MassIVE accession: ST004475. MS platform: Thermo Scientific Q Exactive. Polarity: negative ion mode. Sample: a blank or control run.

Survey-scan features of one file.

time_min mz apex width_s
2.85 172.106 2.5e4 152
2.86 157.872 6.1e4 21
2.87 133.031 3.4e4 10
2.87 255.197 2.6e4 28
2.87 227.093 2.0e4 34
2.88 174.992 7.7e4 31
2.88 159.939 4.8e4 21
2.88 213.015 2.6e4 24
2.88 220.996 2.4e4 24
2.88 182.922 2.4e4 3
2.89 164.042 1.7e5 19
2.89 180.924 7.4e4 23
2.89 158.939 7.4e4 27
2.89 177.077 5.0e4 24
2.89 89.052 2.5e4 7
2.89 137.991 2.3e4 18
2.89 287.150 1.9e4 6
2.89 154.051 1.8e4 53
2.90 160.935 1.3e5 19
2.90 299.006 4.1e4 24
2.90 131.014 2.7e4 16
2.90 123.036 2.4e4 20
2.90 368.977 2.1e4 18
2.91 168.013 1.6e5 16
2.91 232.975 6.1e4 28
2.91 345.016 3.0e4 19
2.92 134.866 1.9e5 18
2.92 167.016 8.1e4 15
2.92 158.989 5.6e4 32
2.92 191.092 2.4e4 29
2.92 239.129 2.2e4 84
2.92 186.077 2.0e4 24
2.93 99.020 2.7e4 185
2.93 352.213 1.9e4 8
2.94 143.021 2.4e5 33
2.94 157.087 2.2e5 183
2.94 180.926 5.0e4 26
2.94 91.030 2.3e4 10
2.94 88.015 2.2e4 27
2.95 133.051 4.4e4 27
2.95 352.946 2.8e4 23
2.95 164.839 2.6e4 5
2.95 182.921 1.9e4 7
2.96 263.012 5.6e4 22
2.96 328.984 5.3e4 21
2.96 125.043 2.1e4 30
2.96 129.031 2.0e4 134
2.97 305.023 6.7e4 20
2.97 119.077 4.3e4 11
2.97 200.101 1.8e4 21
2.98 103.957 2.3e4 22
2.99 286.890 2.6e4 22
2.99 387.026 2.1e4 22
3.00 236.971 1.4e5 34
3.00 286.974 5.6e4 22
3.00 316.979 2.2e4 23
3.00 315.181 1.8e4 9
3.00 410.987 1.8e4 15
3.01 86.025 2.2e4 18
3.02 141.071 2.3e5 4
3.02 120.988 5.0e4 3
3.02 118.041 4.5e4 183
3.02 229.144 2.3e4 48
3.02 235.979 2.3e4 34
3.03 123.989 7.9e4 30
3.03 147.947 6.7e4 15
3.04 83.001 6.2e4 6
3.04 83.050 5.3e4 2
3.04 121.073 5.0e4 4
3.04 246.898 2.8e4 26
3.04 171.958 2.6e4 11
3.04 182.922 2.0e4 7
3.05 191.859 2.2e4 3
3.06 148.907 2.9e4 26
3.06 225.994 1.9e4 9
3.07 93.035 6.4e4 182
3.07 294.904 3.3e4 14
3.07 174.986 2.3e4 19
3.08 121.073 6.6e4 24
3.08 310.935 3.0e4 22
3.10 243.899 1.4e5 9
3.10 162.960 1.3e5 16
3.10 228.932 9.8e4 14
3.10 334.896 2.7e4 17
3.10 272.922 1.9e4 9
3.11 245.895 5.8e4 7
3.11 188.939 5.2e4 13
3.11 215.129 2.8e4 12
3.12 143.916 1.2e5 17
3.12 185.045 2.6e4 39
3.12 249.956 2.5e4 22
3.12 112.947 1.9e4 69
3.12 199.038 1.9e4 4
3.12 220.945 1.9e4 16
3.13 128.035 2.0e5 14
3.13 99.926 1.5e5 10
3.13 171.066 1.3e5 16
3.13 105.019 4.9e4 11
3.13 149.046 4.1e4 11
3.13 146.046 3.2e4 15
3.13 231.124 2.9e4 31
3.13 124.007 2.8e4 6
3.13 179.035 2.7e4 12
3.13 102.020 2.6e4 42
3.13 167.046 2.1e4 8
3.13 237.091 2.1e4 5
3.13 163.061 2.0e4 17
3.13 170.046 1.9e4 5
3.14 181.014 6.7e4 8
3.14 127.077 5.6e4 16
3.14 125.097 4.2e4 37
3.14 263.114 3.1e4 6
3.14 199.061 2.7e4 19
3.14 261.098 2.2e4 11
3.14 155.035 2.1e4 51
3.14 100.926 1.9e4 6
3.14 125.025 1.8e4 26
3.15 71.014 2.1e5 7
3.15 157.051 1.2e5 34
3.15 219.087 1.1e5 6
3.15 142.996 7.6e4 16
3.15 203.093 7.3e4 16
3.15 201.113 7.0e4 13
3.15 201.040 4.8e4 7
3.15 229.108 3.8e4 16
3.15 215.056 3.6e4 8
3.15 184.958 3.3e4 7
3.15 100.986 3.0e4 10
3.15 135.030 2.8e4 9
3.15 180.030 2.7e4 8
3.15 229.072 2.4e4 11
3.15 247.082 2.0e4 9
3.15 132.030 2.0e4 4
3.16 187.061 1.7e5 12
3.16 173.045 1.2e5 34
3.16 120.987 6.0e4 14
3.16 159.030 4.8e4 8
3.16 154.966 4.6e4 6
3.16 189.040 2.2e4 17
3.17 173.082 2.3e5 9
3.17 143.035 6.1e4 24
3.17 96.977 2.5e4 36
3.18 201.077 1.2e5 14
3.18 136.892 1.1e5 9
3.18 175.061 1.1e5 22
3.18 189.077 9.3e4 9
3.18 203.056 4.8e4 11
3.18 135.895 3.9e4 9
3.18 191.056 2.8e4 31
3.18 280.957 2.6e4 68
3.18 147.030 2.6e4 84
3.18 141.092 2.4e4 97
3.18 111.082 2.2e4 13
3.18 271.119 1.9e4 65
3.19 217.072 4.0e4 11
3.19 95.980 3.8e4 30
3.19 188.905 2.4e4 16
3.19 179.056 2.2e4 14
3.20 152.986 1.9e5 7
3.20 205.072 1.5e5 11
3.20 121.033 1.1e5 6
3.20 106.041 9.2e4 125
3.20 96.960 5.8e4 14
3.20 76.970 3.4e4 11
3.20 319.140 2.0e4 64
3.20 132.900 1.8e4 6
3.21 83.001 6.5e4 11
3.21 118.994 3.2e4 13
3.22 158.009 9.0e4 12
3.22 83.049 5.6e4 8
3.22 138.971 3.0e4 16
3.23 145.014 4.3e4 14
3.23 131.014 3.6e4 48
3.23 148.028 3.1e4 22
3.23 250.145 3.1e4 146
3.23 160.070 2.7e4 16
3.23 112.052 2.2e4 35
3.24 206.942 5.8e4 170
3.24 118.918 2.3e4 22
3.27 312.172 5.7e4 72
3.27 339.200 4.4e4 67
3.27 105.046 3.9e4 169
3.28 120.988 6.1e4 21
3.28 85.974 3.1e4 36
3.29 126.056 1.8e5 181
3.29 140.963 1.5e5 12
3.29 82.030 1.5e5 71
3.29 87.045 1.4e5 74
3.31 136.991 3.2e4 77
3.32 151.040 1.5e5 197
3.32 299.202 5.2e4 64
3.32 326.188 4.6e4 66
3.32 402.359 3.5e4 51
3.32 115.007 3.2e4 82
3.32 200.174 2.8e4 54
3.33 72.009 3.2e4 65
3.33 78.919 3.2e4 82
3.33 83.050 2.7e4 28
3.33 144.111 2.2e4 81
3.34 236.096 2.7e4 57
